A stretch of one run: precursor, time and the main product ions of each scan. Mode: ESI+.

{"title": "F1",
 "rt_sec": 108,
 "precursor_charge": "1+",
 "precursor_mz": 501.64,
 "msms": [[80.99,58],[83.52,53],[89.60,59],[93.33,56],[112.90,57],[122.21,63],[124.26,55],[138.19,98],[153.24,61],[159.48,62],[166.21,447],[173.54,212],[173.55,219],[190.02,64],[201.98,64],[212.19,80],[240.32,999],[241.33,159],[365.79,61],[394.57,67],[466.56,88]]}

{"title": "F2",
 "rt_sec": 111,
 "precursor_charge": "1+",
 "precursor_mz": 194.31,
 "msms": [[58.12,57],[71.01,93],[71.03,36],[89.04,59],[89.06,22],[94.16,75],[107.16,27],[110.07,19],[112.08,311],[130.11,65],[130.15,14],[135.18,266],[136.21,21],[148.26,42],[149.21,18],[151.21,99],[173.54,20],[176.25,27],[176.28,84],[194.31,999],[194.33,18],[194.35,15]]}

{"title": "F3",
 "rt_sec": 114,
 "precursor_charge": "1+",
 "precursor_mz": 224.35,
 "msms": [[57.00,69],[58.12,40],[73.01,106],[79.13,60],[91.04,62],[93.16,194],[114.08,999],[121.18,82],[132.11,518],[142.10,370],[155.14,62],[156.13,56],[160.13,571],[165.22,128],[183.17,64],[224.35,326]]}

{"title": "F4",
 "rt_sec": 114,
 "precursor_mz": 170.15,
 "msms": [[55.99,400],[93.15,48],[97.06,271],[106.06,50],[115.09,999],[129.08,599],[129.10,56],[147.11,164],[170.27,170],[170.29,42],[170.32,50]]}

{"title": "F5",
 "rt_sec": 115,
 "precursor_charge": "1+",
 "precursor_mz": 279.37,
 "msms": [[57.13,20],[149.17,186],[173.54,42],[219.27,393],[279.37,999]]}

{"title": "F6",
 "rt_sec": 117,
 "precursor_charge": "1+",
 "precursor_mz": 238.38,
 "msms": [[60.53,30],[66.51,27],[69.69,34],[70.13,36],[82.15,46],[82.45,33],[87.26,33],[133.23,96],[135.25,38],[137.22,39],[139.89,34],[156.13,62],[157.14,34],[173.54,86],[179.25,46],[179.28,146],[184.04,31],[190.88,30],[197.31,321],[238.34,47],[238.38,999]]}

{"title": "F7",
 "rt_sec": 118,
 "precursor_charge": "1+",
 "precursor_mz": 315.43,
 "msms": [[63.75,48],[69.55,41],[94.78,43],[105.14,257],[115.38,41],[149.21,999],[173.54,153],[203.23,46],[263.74,42],[270.16,51],[275.17,56],[307.58,51],[315.52,53]]}

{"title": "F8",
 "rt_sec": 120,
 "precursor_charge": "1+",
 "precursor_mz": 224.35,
 "msms": [[57.00,61],[58.12,47],[73.01,107],[79.13,67],[91.04,56],[93.16,201],[114.08,999],[121.18,85],[132.11,521],[142.10,368],[155.14,70],[156.13,61],[160.13,653],[165.22,129],[183.17,66],[224.35,368]]}

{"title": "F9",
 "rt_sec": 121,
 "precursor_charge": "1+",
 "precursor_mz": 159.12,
 "msms": [[52.89,65],[55.99,999],[63.11,54],[64.42,53],[72.00,138],[73.01,337],[81.41,53],[91.04,264],[95.04,80],[95.18,79],[97.06,251],[105.04,61],[105.32,69],[108.06,161],[111.80,52],[115.09,729],[118.08,83],[126.09,73],[127.69,53],[136.08,294],[143.48,62],[151.47,67],[152.44,71],[154.11,64]]}

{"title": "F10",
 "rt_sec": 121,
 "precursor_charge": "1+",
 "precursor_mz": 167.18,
 "msms": [[55.11,62],[57.09,356],[63.26,57],[75.12,261],[79.13,78],[85.04,647],[93.16,100],[103.06,134],[103.07,133],[105.17,55],[107.19,170],[109.17,61],[121.10,71],[123.08,55],[125.23,179],[126.09,56],[126.10,51],[149.17,211],[149.24,135],[149.25,274],[167.25,89],[167.26,144],[167.28,999],[167.32,72]]}

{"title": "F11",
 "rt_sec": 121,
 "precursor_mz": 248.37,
 "msms": [[65.32,24],[73.43,25],[73.83,35],[75.54,25],[148.02,23],[154.65,24],[164.23,52],[173.54,81],[202.32,29],[202.35,29],[206.32,103],[221.55,26],[230.38,52],[237.75,26],[242.64,24],[248.37,999],[248.41,196],[248.48,53]]}

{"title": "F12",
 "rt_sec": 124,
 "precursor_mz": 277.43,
 "msms": [[93.90,37],[111.98,44],[116.08,61],[118.62,34],[146.02,53],[164.05,289],[170.10,214],[173.54,39],[173.55,64],[174.04,202],[186.11,41],[192.07,307],[193.07,46],[196.11,64],[200.33,56],[214.13,491],[214.15,74],[214.36,286],[215.37,141],[232.16,62],[236.10,170],[237.17,99],[244.36,90],[254.13,279],[259.40,79],[277.17,104],[277.43,999],[277.46,41]]}

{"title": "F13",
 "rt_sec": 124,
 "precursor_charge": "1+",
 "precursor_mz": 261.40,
 "msms": [[55.11,42],[56.11,41],[72.15,999],[84.13,734],[116.19,86],[118.20,718],[144.21,330],[156.26,58],[173.54,70],[184.28,174],[198.31,131],[244.36,211],[261.39,43],[261.40,213]]}

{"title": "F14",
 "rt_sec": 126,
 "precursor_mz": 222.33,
 "msms": [[55.00,61],[58.12,441],[59.13,47],[71.01,77],[91.14,244],[107.16,59],[112.08,752],[113.08,117],[118.16,100],[119.17,409],[130.11,301],[135.18,343],[140.10,241],[146.27,48],[149.58,41],[154.13,54],[158.13,401],[159.13,55],[163.20,191],[173.54,105],[176.28,90],[178.30,294],[181.30,340],[204.30,47],[204.34,70],[222.33,999],[222.37,649],[222.41,70]]}

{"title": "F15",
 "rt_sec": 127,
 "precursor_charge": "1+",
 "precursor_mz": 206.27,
 "msms": [[55.08,33],[56.75,34],[59.62,36],[66.72,35],[79.87,38],[93.68,36],[110.56,43],[113.89,31],[120.17,63],[124.08,36],[145.19,79],[161.21,204],[163.22,174],[163.30,38],[164.21,37],[173.54,86],[175.52,37],[178.25,33],[179.23,37],[188.24,85],[206.26,36],[206.27,999],[206.32,182],[206.36,344],[206.39,212]]}

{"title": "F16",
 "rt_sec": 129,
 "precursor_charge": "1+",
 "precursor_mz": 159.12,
 "msms": [[50.75,46],[55.99,999],[63.10,55],[71.66,46],[72.12,62],[73.01,250],[82.90,62],[88.16,87],[90.03,60],[91.04,245],[95.18,49],[102.33,61],[108.06,117],[109.07,78],[114.08,48],[115.09,740],[118.08,94],[126.09,64],[130.85,57],[136.08,177],[138.12,80],[154.11,119],[159.25,122],[159.31,111]]}

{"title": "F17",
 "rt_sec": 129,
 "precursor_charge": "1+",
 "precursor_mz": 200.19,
 "msms": [[55.99,459],[73.01,84],[91.04,81],[97.06,276],[108.06,83],[115.09,999],[118.08,66],[126.09,59],[129.08,62],[136.08,381],[154.11,87],[159.12,306],[177.15,42],[200.26,78],[200.33,46]]}

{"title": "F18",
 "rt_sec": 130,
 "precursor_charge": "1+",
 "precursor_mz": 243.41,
 "msms": [[57.62,37],[64.81,42],[67.33,44],[71.42,39],[81.15,100],[95.18,69],[99.19,339],[105.17,42],[132.11,235],[133.11,59],[134.11,109],[150.13,100],[151.14,42],[153.79,40],[160.13,70],[165.26,47],[173.54,187],[178.16,136],[179.16,56],[180.16,52],[190.92,49],[195.34,54],[197.36,328],[207.35,146],[225.38,108],[227.20,46],[243.41,999]]}

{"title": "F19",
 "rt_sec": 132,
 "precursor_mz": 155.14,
 "msms": [[73.01,944],[73.15,161],[91.04,866],[109.07,209],[114.08,999],[114.20,53],[132.11,586],[155.14,84],[155.31,270]]}

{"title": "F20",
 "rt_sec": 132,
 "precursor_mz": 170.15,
 "msms": [[55.99,353],[93.15,51],[97.06,290],[106.06,40],[115.09,999],[129.08,545],[129.10,83],[138.12,49],[147.11,144],[170.27,147],[170.32,57]]}

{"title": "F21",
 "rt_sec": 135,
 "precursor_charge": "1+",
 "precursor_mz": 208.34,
 "msms": [[57.02,7],[85.04,183],[103.07,39],[121.10,18],[121.21,105],[126.11,19],[144.14,33],[149.12,8],[150.20,13],[165.24,19],[166.25,28],[167.15,14],[173.54,17],[193.30,11],[208.22,17],[208.34,999]]}

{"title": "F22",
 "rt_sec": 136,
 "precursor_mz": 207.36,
 "msms": [[55.11,109],[57.13,151],[60.33,46],[81.04,40],[85.04,999],[89.15,301],[103.07,280],[120.03,41],[121.10,104],[121.21,84],[126.11,179],[133.22,57],[133.23,62],[144.14,230],[160.00,44],[167.15,98],[173.54,83],[173.55,131],[175.64,47],[185.14,98],[189.31,67],[194.95,42],[207.31,77],[207.32,126],[207.34,75],[207.35,303],[207.36,78]]}

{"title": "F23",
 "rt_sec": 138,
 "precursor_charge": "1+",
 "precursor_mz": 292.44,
 "msms": [[89.15,12],[95.14,15],[107.18,13],[113.97,10],[116.29,12],[139.70,11],[147.25,16],[173.55,23],[176.25,10],[186.92,11],[201.04,10],[205.31,14],[216.35,170],[225.27,10],[233.31,45],[248.41,47],[251.30,46],[252.30,12],[257.85,13],[260.39,105],[274.42,32],[292.44,999],[292.49,12]]}

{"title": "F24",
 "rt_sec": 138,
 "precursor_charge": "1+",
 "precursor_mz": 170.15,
 "msms": [[70.13,81],[72.00,289],[73.01,101],[90.03,292],[91.04,46],[93.13,41],[108.06,580],[109.21,85],[126.09,220],[131.10,999],[149.12,565]]}

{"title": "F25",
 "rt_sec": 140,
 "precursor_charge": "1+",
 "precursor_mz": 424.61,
 "msms": [[69.73,53],[75.63,63],[112.10,54],[132.12,60],[160.40,58],[173.54,459],[183.27,135],[239.39,59],[321.45,631],[322.45,116],[329.10,62],[333.31,57],[337.46,109],[380.58,999],[381.58,155],[424.61,291]]}

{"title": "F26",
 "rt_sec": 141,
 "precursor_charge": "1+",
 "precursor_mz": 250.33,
 "msms": [[58.82,50],[59.67,60],[63.45,45],[72.94,52],[75.95,46],[105.14,285],[123.40,56],[124.10,194],[127.16,54],[153.30,49],[162.04,55],[163.22,48],[173.54,176],[177.25,88],[186.16,140],[201.80,48],[203.27,69],[204.14,284],[204.28,454],[209.15,51],[222.31,56],[227.18,262],[232.31,999],[250.33,333],[250.39,264]]}

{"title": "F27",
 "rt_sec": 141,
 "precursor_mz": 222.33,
 "msms": [[55.00,53],[58.12,438],[59.13,68],[63.96,39],[71.01,58],[91.14,254],[96.07,77],[112.08,775],[113.08,60],[118.16,89],[119.17,393],[130.11,122],[135.18,350],[140.10,365],[141.10,96],[149.93,40],[158.13,215],[159.13,45],[163.20,209],[173.54,68],[178.30,332],[180.23,89],[181.30,365],[204.34,105],[208.25,75],[222.33,999],[222.37,181],[222.40,82]]}

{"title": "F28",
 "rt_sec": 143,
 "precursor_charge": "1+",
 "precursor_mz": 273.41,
 "msms": [[70.13,456],[84.13,151],[130.22,999],[256.37,225],[273.42,87],[273.44,174]]}

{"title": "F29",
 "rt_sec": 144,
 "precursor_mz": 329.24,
 "msms": [[99.08,656],[173.54,156],[173.55,63],[175.17,77],[209.09,103],[227.12,999],[228.12,51],[237.11,63],[255.14,453],[265.14,350],[283.16,898],[284.17,68],[306.20,79],[329.52,65]]}

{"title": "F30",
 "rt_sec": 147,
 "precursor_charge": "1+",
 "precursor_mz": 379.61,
 "msms": [[71.16,63],[105.14,47],[232.31,789],[233.31,99],[250.33,999],[251.34,183]]}

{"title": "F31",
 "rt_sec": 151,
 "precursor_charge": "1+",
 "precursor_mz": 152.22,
 "msms": [[97.11,29],[106.12,25],[110.17,122],[126.18,41],[134.19,621],[152.22,999],[152.26,73]]}

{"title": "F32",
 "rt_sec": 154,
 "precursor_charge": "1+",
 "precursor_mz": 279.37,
 "msms": [[149.17,158],[201.25,23],[219.27,397],[279.37,999]]}

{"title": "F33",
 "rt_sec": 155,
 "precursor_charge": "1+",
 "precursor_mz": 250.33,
 "msms": [[58.12,54],[61.47,55],[67.18,49],[68.75,56],[78.26,56],[105.14,320],[118.25,47],[124.10,149],[168.13,106],[173.31,53],[173.54,140],[177.25,73],[186.11,217],[186.16,70],[203.27,115],[204.14,143],[204.28,489],[209.15,252],[227.18,85],[232.31,999],[250.33,261],[250.38,49],[250.39,285],[250.43,92]]}

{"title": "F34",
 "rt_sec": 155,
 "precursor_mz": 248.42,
 "msms": [[70.99,41],[85.90,27],[93.51,33],[98.71,32],[100.17,110],[111.81,36],[117.74,33],[149.26,246],[154.38,33],[162.53,32],[173.54,72],[187.25,31],[208.23,29],[248.37,50],[248.39,94],[248.41,467],[248.42,999],[248.45,47],[248.48,86]]}

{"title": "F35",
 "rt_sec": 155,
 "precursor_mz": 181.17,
 "msms": [[57.99,256],[93.16,48],[99.06,276],[107.19,70],[112.08,224],[117.09,999],[121.22,80],[127.09,41],[130.11,40],[135.25,87],[140.13,311],[163.27,85],[173.54,62],[181.28,85],[181.30,292],[181.31,44]]}

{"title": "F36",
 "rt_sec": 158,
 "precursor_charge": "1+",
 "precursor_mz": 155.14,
 "msms": [[55.11,49],[73.01,984],[73.15,189],[91.04,814],[95.14,45],[97.16,42],[109.07,220],[114.08,999],[114.20,92],[132.10,629],[155.14,70],[155.22,45],[155.26,51],[155.31,430]]}

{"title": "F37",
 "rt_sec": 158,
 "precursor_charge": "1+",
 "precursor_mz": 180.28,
 "msms": [[57.00,32],[57.02,170],[66.02,20],[72.86,20],[93.50,18],[98.09,24],[102.20,26],[103.00,18],[104.87,21],[107.12,21],[114.08,114],[116.12,30],[117.09,51],[120.20,169],[132.11,22],[134.23,26],[137.18,216],[140.35,21],[152.26,30],[152.27,25],[152.87,20],[156.84,19],[163.25,156],[173.54,37],[180.24,23],[180.26,31],[180.28,999],[180.32,58]]}

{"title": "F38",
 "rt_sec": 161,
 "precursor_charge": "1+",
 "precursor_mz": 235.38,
 "msms": [[87.13,35],[104.44,23],[107.96,19],[110.07,39],[111.84,20],[113.51,24],[114.08,51],[115.09,48],[133.11,24],[139.11,21],[140.76,24],[149.12,40],[149.25,190],[171.08,34],[173.54,59],[177.15,34],[178.38,19],[182.20,20],[190.19,59],[194.12,105],[208.22,50],[210.88,21],[212.15,29],[235.38,999],[235.40,38],[235.51,21]]}

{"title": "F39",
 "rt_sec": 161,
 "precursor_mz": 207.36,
 "msms": [[55.11,75],[57.13,134],[83.17,52],[83.97,46],[85.04,999],[89.15,261],[103.07,235],[104.70,41],[121.10,139],[126.11,169],[144.14,220],[146.20,47],[152.15,42],[162.17,57],[167.15,91],[173.54,147],[185.14,62],[185.15,51],[189.29,82],[207.27,43],[207.32,45],[207.33,49],[207.35,158],[207.38,56]]}

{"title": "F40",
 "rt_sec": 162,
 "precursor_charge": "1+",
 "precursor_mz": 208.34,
 "msms": [[85.04,999],[103.07,211],[121.10,95],[126.11,118],[144.14,166],[149.12,44],[149.21,48],[208.34,257]]}

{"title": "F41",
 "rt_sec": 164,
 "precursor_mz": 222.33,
 "msms": [[58.12,480],[59.13,85],[81.73,35],[88.15,35],[89.04,50],[91.14,44],[91.14,345],[93.98,34],[112.08,634],[113.08,95],[118.16,98],[119.17,449],[130.11,307],[131.52,32],[135.18,304],[137.21,37],[140.10,204],[158.13,327],[159.13,90],[163.20,237],[173.54,166],[176.32,33],[178.30,373],[181.30,363],[222.33,999],[222.37,212],[222.41,76]]}

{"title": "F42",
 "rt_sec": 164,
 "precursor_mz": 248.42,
 "msms": [[58.09,13],[85.04,15],[97.00,16],[100.17,58],[103.46,12],[149.26,254],[150.91,14],[169.00,14],[172.28,39],[173.54,31],[174.26,15],[176.97,11],[181.28,13],[186.31,69],[188.33,15],[212.35,86],[230.38,53],[237.15,14],[237.23,13],[248.37,152],[248.39,27],[248.41,144],[248.42,999],[248.48,27]]}

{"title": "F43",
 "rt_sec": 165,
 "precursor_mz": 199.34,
 "msms": [[55.99,483],[59.12,438],[73.01,84],[74.17,470],[83.17,48],[91.04,91],[95.18,63],[97.06,305],[98.16,49],[100.17,68],[108.06,93],[115.09,999],[118.08,45],[123.20,120],[126.09,53],[129.08,91],[136.08,388],[141.23,81],[154.11,94],[158.31,45],[159.12,338],[173.54,43],[199.34,192],[199.38,155]]}

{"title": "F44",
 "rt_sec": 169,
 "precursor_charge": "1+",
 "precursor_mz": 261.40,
 "msms": [[69.14,49],[84.13,422],[86.18,999],[130.18,157],[132.23,567],[170.29,48],[198.31,195],[244.36,146],[261.40,177]]}

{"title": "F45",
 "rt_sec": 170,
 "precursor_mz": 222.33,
 "msms": [[58.12,443],[59.13,84],[60.14,44],[71.01,39],[91.14,236],[107.16,47],[112.08,446],[113.08,68],[118.16,87],[119.17,451],[130.11,251],[135.18,315],[137.18,38],[140.06,45],[140.10,146],[158.13,263],[159.13,59],[161.28,61],[163.20,223],[173.54,106],[173.55,144],[176.32,287],[178.30,346],[181.30,273],[204.34,104],[222.33,999],[222.37,567],[222.41,87]]}

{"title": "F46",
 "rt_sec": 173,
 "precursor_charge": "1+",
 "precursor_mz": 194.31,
 "msms": [[58.12,115],[71.01,114],[71.03,38],[89.04,50],[89.06,22],[107.16,61],[109.07,25],[110.07,18],[112.08,225],[112.10,46],[130.11,60],[130.15,36],[134.23,45],[135.18,415],[135.24,65],[143.12,20],[149.21,53],[150.24,35],[173.54,30],[176.32,40],[194.27,54],[194.29,21],[194.31,999],[194.35,30],[194.36,19]]}

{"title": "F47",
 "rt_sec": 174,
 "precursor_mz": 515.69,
 "msms": [[75.42,27],[78.07,25],[78.48,29],[85.98,25],[92.68,28],[98.15,38],[139.98,29],[173.54,98],[173.55,125],[233.96,33],[241.35,37],[305.61,30],[312.41,156],[313.42,32],[346.77,30],[355.64,27],[515.70,999]]}

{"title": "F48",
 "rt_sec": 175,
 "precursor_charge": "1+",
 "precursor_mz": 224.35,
 "msms": [[57.00,110],[58.12,167],[73.01,187],[83.17,154],[85.04,253],[93.16,287],[94.17,328],[100.21,217],[114.08,859],[115.08,258],[115.08,124],[117.09,250],[118.10,999],[121.19,106],[122.19,225],[132.11,498],[133.11,115],[141.14,138],[142.10,215],[143.10,102],[160.13,356],[161.13,302],[162.13,342],[162.17,167],[165.22,197],[165.25,155],[166.22,337],[173.54,224]]}

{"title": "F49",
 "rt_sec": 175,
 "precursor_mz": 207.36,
 "msms": [[55.11,74],[57.13,91],[85.04,671],[89.15,176],[103.07,157],[121.10,52],[121.21,39],[126.11,143],[131.10,32],[133.22,32],[144.14,86],[149.12,36],[173.54,49],[189.25,30],[207.28,56],[207.32,46],[207.35,999]]}

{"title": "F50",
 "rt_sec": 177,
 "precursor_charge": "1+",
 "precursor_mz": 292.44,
 "msms": [[57.13,53],[63.79,41],[76.36,48],[89.15,55],[95.14,56],[173.54,215],[178.45,44],[194.73,51],[199.26,43],[205.29,46],[233.31,134],[251.30,309],[251.34,91],[274.42,724],[275.42,58],[292.44,999]]}

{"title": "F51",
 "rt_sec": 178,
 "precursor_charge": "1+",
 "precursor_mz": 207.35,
 "msms": [[55.11,70],[57.13,106],[76.46,31],[85.04,605],[89.15,181],[103.07,140],[118.78,26],[121.10,58],[126.08,33],[126.11,68],[136.23,25],[144.14,137],[164.26,44],[167.15,50],[173.54,55],[173.55,49],[190.31,36],[207.31,41],[207.32,50],[207.35,999]]}

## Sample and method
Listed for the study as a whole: Synechococcus, environmental samples
Acquired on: Orbitrap ID-X
Preparation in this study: Solid-phase extraction (PPL) of marine DOM and algal extracts; LC-MS/MS on Orbitrap ID-X, positive mode, data-dependent MS2.
Extract: PPL solid-phase extraction
Method: Orbitrap ID-X, positive mode, MS2
Material: algal extract
Title: DOM Interlab-LCMS 2021 - lab13
